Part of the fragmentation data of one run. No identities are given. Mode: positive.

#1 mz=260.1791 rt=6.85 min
#mass/charge|Intensity [%]
118.067|10
146.070|17
147.065|12
148.084|10
158.058|9
173.171|7
175.066|100
176.068|24
186.059|13
188.064|34
189.079|30
200.112|10
250.117|8
258.185|10

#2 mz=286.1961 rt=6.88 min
#mass/charge|Intensity [%]
81.063|5
95.053|5
146.064|23
147.069|5
159.069|9
172.077|5
174.057|6
175.064|69
176.064|7
186.058|100
187.057|8
188.069|23
189.081|8
190.088|5
198.088|6
200.073|19
202.091|8
214.089|11

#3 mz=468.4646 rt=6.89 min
#mass/charge|Intensity [%]
85.065|6
102.095|7
166.156|8
172.115|14
184.160|8
267.254|7
288.999|5
311.293|52
312.307|18
328.316|18
329.325|9
330.318|6
368.349|100
369.356|12
370.363|5
394.365|8
426.295|6
451.410|8

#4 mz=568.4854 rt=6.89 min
#mass/charge|Intensity [%]
86.097|11
102.092|8
123.120|19
184.177|8
191.171|9
198.079|7
272.101|7
286.182|11
311.298|28
312.297|9
329.230|9
368.353|100
369.347|28
394.358|8
395.364|7
399.202|7
452.458|8
469.274|8

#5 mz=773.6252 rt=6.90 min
#mass/charge|Intensity [%]
133.103|9
148.115|7
177.000|8
194.998|16
209.156|7
219.178|100
220.180|37
221.188|7
286.178|10
293.185|8
298.204|8
393.315|8
400.311|7
445.247|7
453.258|9
509.356|17
511.361|7
512.374|7

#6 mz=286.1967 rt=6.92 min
#mass/charge|Intensity [%]
103.077|11
131.066|10
146.063|15
147.067|15
159.069|23
174.053|35
175.065|92
176.067|22
184.073|9
186.057|100
187.055|45
188.070|49
189.079|9
198.099|9
200.071|11
202.083|15
214.089|9
240.217|10

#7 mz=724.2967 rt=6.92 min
#mass/charge|Intensity [%]
299.021|5
349.066|5
359.055|6
378.045|4
399.076|7
401.086|7
415.113|13
417.122|6
605.338|5
627.154|5
667.200|12
683.229|100
684.233|30
685.232|41
685.454|6
686.223|9
721.360|11
722.364|7

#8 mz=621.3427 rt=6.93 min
#mass/charge|Intensity [%]
205.038|18
215.147|21
223.057|72
241.061|21
241.186|11
259.210|11
267.203|14
271.202|19
279.120|74
296.140|11
297.128|32
335.184|32
336.183|12
453.118|39
454.125|32
509.182|100
510.191|24
565.246|27

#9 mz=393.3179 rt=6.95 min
#mass/charge|Intensity [%]
121.036|8
149.026|100
150.032|20
163.147|9
167.029|8
253.151|7
273.217|7
281.181|7
333.129|5
347.342|8

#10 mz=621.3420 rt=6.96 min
#mass/charge|Intensity [%]
175.016|14
205.039|7
213.169|9
215.149|9
223.053|85
224.054|11
241.061|13
243.181|8
250.168|10
271.199|22
279.117|52
280.120|16
321.030|8
335.180|29
397.060|13
453.122|31
509.184|100
510.189|19

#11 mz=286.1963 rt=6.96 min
#mass/charge|Intensity [%]
130.062|5
145.098|5
146.063|5
147.067|18
159.069|5
162.050|5
172.083|6
175.062|38
176.063|5
186.058|100
187.059|5
188.074|28
190.080|7
201.072|5
202.092|7
214.082|4
230.199|5
272.207|6

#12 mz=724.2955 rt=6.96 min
#mass/charge|Intensity [%]
164.019|7
255.055|5
259.139|7
283.286|6
333.040|10
336.032|7
359.041|8
396.013|6
415.114|9
441.973|7
549.219|8
667.198|15
683.237|100
684.242|29
685.234|32
685.407|9
721.357|10
722.370|14

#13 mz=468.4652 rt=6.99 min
#mass/charge|Intensity [%]
83.090|5
172.116|3
196.987|4
307.154|3
311.295|52
312.328|3
313.298|3
328.327|19
329.322|3
368.353|100
369.359|17
370.363|5
371.370|4
376.312|4
412.362|5
421.328|4
465.237|4
466.315|4

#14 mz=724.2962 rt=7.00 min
#mass/charge|Intensity [%]
241.192|3
359.041|4
399.076|5
401.064|3
415.104|6
433.114|4
579.513|4
611.122|4
627.166|3
628.171|4
629.163|5
667.208|4
669.203|8
683.230|100
684.237|29
685.231|35
686.237|8
721.365|4

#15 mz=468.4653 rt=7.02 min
#mass/charge|Intensity [%]
85.059|5
102.093|6
123.120|4
149.125|5
172.116|17
173.123|6
175.156|4
220.175|5
231.108|6
297.183|4
311.293|69
312.299|16
328.323|33
329.319|5
368.350|100
369.361|23
370.334|5
414.345|4

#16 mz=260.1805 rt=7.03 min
#mass/charge|Intensity [%]
106.075|14
142.058|13
146.059|19
147.072|21
159.061|9
160.067|10
172.082|10
173.082|14
174.053|15
175.064|100
176.066|32
186.061|31
187.060|9
188.070|33
189.079|16
202.094|14
242.147|20
258.147|23

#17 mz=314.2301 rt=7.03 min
#mass/charge|Intensity [%]
142.118|23
146.059|65
158.154|24
172.086|33
174.065|35
175.067|100
182.064|33
188.071|36
196.075|29
200.076|26
202.083|26
228.143|27
242.236|29
312.322|81

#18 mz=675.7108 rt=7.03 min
#mass/charge|Intensity [%]
83.084|5
86.062|4
111.075|5
149.135|8
152.144|5
156.140|5
184.174|8
192.035|4
195.175|4
268.266|6
288.198|5
303.307|11
321.313|28
322.323|8
338.343|100
339.342|18
340.349|5
411.315|5

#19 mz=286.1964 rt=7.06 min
#mass/charge|Intensity [%]
103.057|6
130.066|9
146.059|9
147.065|18
162.098|7
172.076|10
175.064|74
176.064|28
186.055|100
187.060|14
188.071|28
189.084|13
196.916|7
199.075|6
200.075|7
202.089|25
215.088|8
240.237|7

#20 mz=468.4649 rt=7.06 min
#mass/charge|Intensity [%]
102.093|10
172.124|5
252.046|4
286.038|5
296.162|4
310.306|4
311.296|50
312.296|14
313.205|4
313.304|4
328.319|11
329.323|3
368.354|100
369.355|25
370.271|3
409.305|6
413.382|3
426.974|4

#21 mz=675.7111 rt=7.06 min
#mass/charge|Intensity [%]
97.100|5
114.097|4
121.100|4
139.110|4
149.134|12
156.141|4
170.156|3
225.219|3
247.240|4
254.244|4
282.275|4
303.309|18
304.307|5
321.318|29
322.321|13
338.345|100
339.351|18
340.350|6

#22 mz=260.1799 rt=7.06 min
#mass/charge|Intensity [%]
104.050|7
146.060|17
147.070|40
148.068|11
159.069|39
175.064|100
176.064|11
186.055|13
188.069|19
189.077|10
200.076|7
201.078|10
203.090|9

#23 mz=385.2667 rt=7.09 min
#mass/charge|Intensity [%]
102.013|25
118.976|11
160.996|58
161.996|3
162.993|4
231.100|3
273.123|100
274.123|9
275.119|6

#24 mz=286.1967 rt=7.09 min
#mass/charge|Intensity [%]
146.064|9
147.070|19
156.085|5
159.067|23
162.057|5
174.058|15
175.064|54
176.065|15
186.056|100
187.062|13
188.069|35
189.079|18
190.087|7
200.068|27
201.074|5
202.092|16
226.107|6
231.118|5

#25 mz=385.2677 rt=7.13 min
#mass/charge|Intensity [%]
102.013|21
118.974|9
160.997|51
162.990|3
231.098|2
273.122|100
274.124|9
275.115|4

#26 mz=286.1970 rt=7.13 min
#mass/charge|Intensity [%]
130.069|4
146.061|14
147.069|4
158.066|6
170.098|4
174.052|23
175.066|76
176.078|7
183.166|6
184.078|4
185.080|6
186.057|100
187.055|8
188.073|14
189.076|11
198.088|7
202.089|10
214.080|5

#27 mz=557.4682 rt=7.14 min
#mass/charge|Intensity [%]
111.122|85
130.163|71
184.134|100
212.089|88
255.192|71
288.198|65
305.726|65
386.243|100
389.356|56
445.086|68
466.241|71
539.544|38
555.368|88

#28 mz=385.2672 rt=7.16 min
#mass/charge|Intensity [%]
102.013|23
118.979|6
119.972|2
126.039|3
160.996|63
161.995|5
162.993|8
231.100|8
233.099|3
273.121|100
274.124|13
275.118|10
382.278|3

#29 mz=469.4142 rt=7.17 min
#mass/charge|Intensity [%]
84.081|9
102.091|21
110.103|9
116.054|10
123.113|10
123.992|9
129.060|8
139.081|8
172.118|15
233.225|11
311.299|49
312.305|18
318.711|8
368.351|100
369.368|16
370.344|8
425.250|8
467.326|10

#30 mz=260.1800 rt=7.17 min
#mass/charge|Intensity [%]
116.054|6
146.066|28
147.066|11
159.071|9
175.066|100
176.067|23
186.061|23
188.069|26
190.089|9
202.083|8
258.162|7

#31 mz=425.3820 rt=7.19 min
#mass/charge|Intensity [%]
187.156|3
205.157|4
347.222|5
352.236|3
366.254|3
392.254|4
393.284|7
400.082|4
407.291|15
407.420|5
408.299|5
423.329|100

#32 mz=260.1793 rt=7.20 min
#mass/charge|Intensity [%]
122.069|17
133.051|11
146.066|52
147.069|55
159.069|23
162.059|12
174.061|8
175.063|100
176.068|9
186.059|28
188.074|36
233.118|14
258.188|8

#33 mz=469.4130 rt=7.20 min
#mass/charge|Intensity [%]
147.126|25
149.125|25
172.118|54
173.124|24
195.122|39
259.949|20
270.243|20
286.049|27
311.298|83
329.323|25
354.325|25
367.279|22
368.357|100
369.359|54
451.104|23
466.324|26
467.054|32
467.302|25

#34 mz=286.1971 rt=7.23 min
#mass/charge|Intensity [%]
146.063|16
147.069|15
159.067|7
160.070|5
161.044|6
169.102|5
172.074|4
174.055|27
175.064|100
184.076|4
186.056|54
187.064|12
188.072|54
189.067|4
192.071|6
200.090|6
202.091|11
240.138|5

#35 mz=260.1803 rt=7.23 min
#mass/charge|Intensity [%]
131.066|13
134.060|7
146.063|21
147.065|13
158.050|10
159.072|10
167.201|8
172.074|9
175.064|100
176.065|13
177.078|13
186.056|11
187.060|8
188.072|33
189.070|12
201.983|7
202.088|11
258.174|8

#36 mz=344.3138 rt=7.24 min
#mass/charge|Intensity [%]
175.062|10
202.120|10
230.154|13
231.164|8
236.105|8
240.237|14
244.169|12
251.237|7
253.282|5
314.246|7
315.238|6
328.264|100
329.268|61
330.275|11
342.305|8

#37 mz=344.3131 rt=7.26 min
#mass/charge|Intensity [%]
109.102|7
146.020|12
216.127|9
230.152|14
231.156|8
232.177|11
233.176|8
244.175|8
272.195|9
287.224|9
288.227|8
289.107|10
300.223|10
314.251|12
328.263|100
329.271|61
330.268|13
342.770|7

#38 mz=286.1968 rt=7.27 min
#mass/charge|Intensity [%]
104.961|12
144.047|10
146.057|31
148.068|9
154.061|10
158.066|10
159.072|14
172.079|11
174.061|12
175.066|74
186.057|100
187.063|12
188.073|56
189.074|12
198.088|11
200.070|19
201.078|12
202.089|16

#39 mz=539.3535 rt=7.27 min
#mass/charge|Intensity [%]
235.215|6
253.058|6
441.212|13
442.216|6
443.326|5
459.221|5
497.278|100
498.280|14
499.289|4
499.586|10
519.468|6
537.350|6
537.549|5

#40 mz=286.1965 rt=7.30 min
#mass/charge|Intensity [%]
132.076|10
146.036|10
147.066|13
159.069|7
160.074|11
171.081|8
174.055|22
175.063|86
184.074|13
186.058|100
187.054|11
188.074|32
189.079|10
200.073|9
201.075|22
202.083|8
214.127|8
284.288|9

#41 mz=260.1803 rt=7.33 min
#mass/charge|Intensity [%]
120.085|23
146.066|45
147.068|77
148.077|24
159.064|60
161.086|42
162.058|39
175.064|100
176.068|35
186.060|58
188.065|31
189.065|54
200.068|32
201.124|31
202.083|25
258.153|32

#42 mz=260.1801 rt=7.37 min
#mass/charge|Intensity [%]
146.059|17
147.069|100
172.074|20
173.104|15
175.062|70
176.086|19
177.059|22
186.054|22
188.068|26
247.132|19
258.144|20

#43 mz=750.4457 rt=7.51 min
#mass/charge|Intensity [%]
232.205|5
269.103|4
297.106|4
317.047|5
351.058|5
385.223|7
448.198|4
454.305|7
637.285|6
654.315|7
656.038|6
693.359|10
694.382|8
695.341|5
709.380|100
710.382|35
711.378|36
712.384|7

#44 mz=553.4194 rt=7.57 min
#mass/charge|Intensity [%]
263.197|14
288.196|2
312.175|4
313.181|100
314.188|16
315.182|2
550.626|3

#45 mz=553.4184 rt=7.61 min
#mass/charge|Intensity [%]
122.096|7
171.071|3
263.184|4
264.188|3
312.176|4
313.179|100
314.192|12
315.176|8
317.185|3
386.203|3
445.056|3
455.334|3
550.622|8
550.745|5
551.355|3
551.511|3
551.624|5

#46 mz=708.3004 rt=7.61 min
#mass/charge|Intensity [%]
121.962|5
299.025|5
315.036|7
333.040|9
343.040|8
383.085|8
399.083|6
417.098|7
433.114|7
435.112|5
595.139|5
611.192|7
651.188|18
662.381|5
667.229|100
668.232|34
669.223|39
670.234|9

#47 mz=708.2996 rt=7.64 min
#mass/charge|Intensity [%]
231.950|10
255.116|10
273.067|14
299.015|14
333.058|28
377.039|10
383.079|16
399.100|11
417.095|11
419.118|13
433.114|12
461.074|12
477.140|11
667.230|100
668.237|77
669.226|54
670.224|14
685.247|17

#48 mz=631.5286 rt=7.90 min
#mass/charge|Intensity [%]
161.102|12
184.048|8
212.071|9
283.167|9
298.151|8
363.187|9
365.206|13
418.247|56
419.249|9
474.309|100
475.310|19
476.330|10
530.379|54
531.389|24
532.394|16
586.436|14
587.431|11
629.432|12

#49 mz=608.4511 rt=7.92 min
#mass/charge|Intensity [%]
316.042|100
350.174|97
469.343|67
551.051|83
606.427|43

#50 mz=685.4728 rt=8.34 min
#mass/charge|Intensity [%]
332.222|100
382.869|80
496.273|77
610.383|43
681.610|57
683.685|70

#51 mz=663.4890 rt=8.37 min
#mass/charge|Intensity [%]
251.053|9
327.082|7
363.163|5
383.138|23
384.157|5
385.130|4
439.200|39
440.213|13
495.267|100
496.270|22
508.474|3
513.271|4
547.155|4
550.323|5
551.329|45
552.328|13
607.390|24
608.390|8

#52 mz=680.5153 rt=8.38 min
#mass/charge|Intensity [%]
307.117|12
328.099|6
383.144|28
384.141|7
439.204|33
440.209|7
441.205|6
495.265|100
496.277|30
497.281|8
551.329|82
552.335|23
553.339|10
562.241|6
607.385|60
608.398|26
663.464|22
664.451|12

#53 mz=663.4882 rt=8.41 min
#mass/charge|Intensity [%]
175.140|3
307.116|11
309.113|3
327.074|19
383.141|25
384.152|7
439.203|45
440.205|16
441.211|5
495.267|87
496.263|22
497.278|9
551.328|100
552.329|30
553.325|4
607.393|39
608.379|9
609.383|5

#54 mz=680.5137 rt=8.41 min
#mass/charge|Intensity [%]
307.099|7
309.101|6
327.118|7
383.140|19
384.125|5
439.206|66
440.198|26
495.266|100
496.273|55
551.328|50
552.328|28
553.324|9
607.391|86
608.393|23
663.455|21
664.457|17
665.443|7
673.920|8

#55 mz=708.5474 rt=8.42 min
#mass/charge|Intensity [%]
306.161|9
383.136|15
430.947|8
439.198|47
440.203|30
494.330|6
495.268|100
496.266|56
551.324|50
552.336|36
592.362|7
593.402|11
607.391|79
608.393|32
609.391|14
663.453|48
664.451|18
704.879|9

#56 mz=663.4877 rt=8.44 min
#mass/charge|Intensity [%]
251.047|4
327.077|7
363.171|3
383.138|41
384.145|8
385.139|3
412.284|3
439.204|56
440.204|9
495.264|100
496.269|33
551.328|57
552.333|12
553.329|3
585.739|2
607.388|25
607.560|2
608.393|10

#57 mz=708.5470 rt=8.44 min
#mass/charge|Intensity [%]
363.161|5
383.135|15
439.203|50
439.406|5
440.207|19
495.264|100
496.274|30
497.276|13
551.328|81
552.329|24
552.684|5
607.391|71
608.388|43
609.399|8
663.454|45
664.448|8
705.418|4
706.502|4

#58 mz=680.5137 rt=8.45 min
#mass/charge|Intensity [%]
309.280|5
327.086|9
383.142|24
384.139|10
439.201|74
440.200|22
495.268|100
496.267|24
497.269|10
551.328|90
552.336|38
564.993|6
607.388|51
608.395|27
609.405|13
663.451|43
664.459|22
665.449|7

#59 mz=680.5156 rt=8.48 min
#mass/charge|Intensity [%]
327.085|4
363.184|7
383.140|18
435.191|3
439.203|62
440.201|12
495.268|100
496.266|19
497.262|7
551.325|84
552.330|33
553.339|3
607.390|62
608.393|23
609.400|12
652.988|3
663.450|26
664.451|8

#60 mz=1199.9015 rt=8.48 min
#mass/charge|Intensity [%]
537.396|100
538.398|36
539.394|10
685.433|18
686.436|7

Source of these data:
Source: Pseudomonas aeruginosa
Mass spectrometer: microTOF LC
Strain: PA14
Extract: ethyl acetate/methanol
Genotype: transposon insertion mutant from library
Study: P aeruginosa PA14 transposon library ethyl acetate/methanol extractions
